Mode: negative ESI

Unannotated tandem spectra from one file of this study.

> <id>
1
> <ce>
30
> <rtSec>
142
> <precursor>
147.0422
129.0311 : 23.9%
147.0419 : 100.0%
//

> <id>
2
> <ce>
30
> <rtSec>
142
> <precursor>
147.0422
72.7825 : 44.6%
96.8623 : 49.4%
147.0423 : 100.0%
//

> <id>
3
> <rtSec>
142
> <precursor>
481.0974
481.0976 : 100.0%
//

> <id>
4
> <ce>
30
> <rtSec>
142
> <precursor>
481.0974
85.0269 : 13.0%
113.0217 : 29.1%
119.0470 : 33.1%
145.0265 : 9.9%
163.0369 : 78.5%
230.0297 : 9.6%
285.0383 : 100.0%
318.0471 : 28.6%
325.0912 : 24.6%
461.0718 : 44.5%
//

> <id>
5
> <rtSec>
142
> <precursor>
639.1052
637.1053 : 100.0%
639.1046 : 2.8%
//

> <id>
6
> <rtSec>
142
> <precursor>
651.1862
147.0422 : 100.0%
148.0452 : 6.7%
161.0422 : 2.3%
163.0368 : 63.0%
164.0396 : 4.4%
279.0127 : 42.8%
280.0166 : 4.6%
371.0965 : 11.4%
424.0094 : 2.6%
425.0133 : 10.4%
426.0181 : 2.2%
651.1868 : 33.6%
//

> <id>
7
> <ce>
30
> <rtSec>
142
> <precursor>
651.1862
163.0380 : 100.0%
//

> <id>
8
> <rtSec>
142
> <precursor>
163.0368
147.0422 : 100.0%
148.0452 : 6.7%
161.0422 : 2.3%
163.0368 : 63.0%
//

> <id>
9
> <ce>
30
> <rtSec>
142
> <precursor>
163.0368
119.0475 : 100.0%
163.0371 : 14.9%
//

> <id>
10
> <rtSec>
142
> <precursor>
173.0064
147.0422 : 64.2%
148.0452 : 4.3%
161.0212 : 8.1%
165.0161 : 1.4%
173.0064 : 100.0%
//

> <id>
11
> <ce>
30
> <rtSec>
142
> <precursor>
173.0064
72.9906 : 2.8%
85.0268 : 22.8%
99.0059 : 2.5%
101.0217 : 4.8%
111.0060 : 100.0%
129.0161 : 7.2%
154.9956 : 13.8%
173.0061 : 5.7%
//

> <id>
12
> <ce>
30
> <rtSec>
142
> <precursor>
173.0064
72.9904 : 2.3%
83.0111 : 2.1%
85.0269 : 22.6%
96.8608 : 3.3%
99.0060 : 3.2%
101.0215 : 5.6%
111.0060 : 100.0%
129.0162 : 7.3%
154.9956 : 13.6%
173.0065 : 5.6%
//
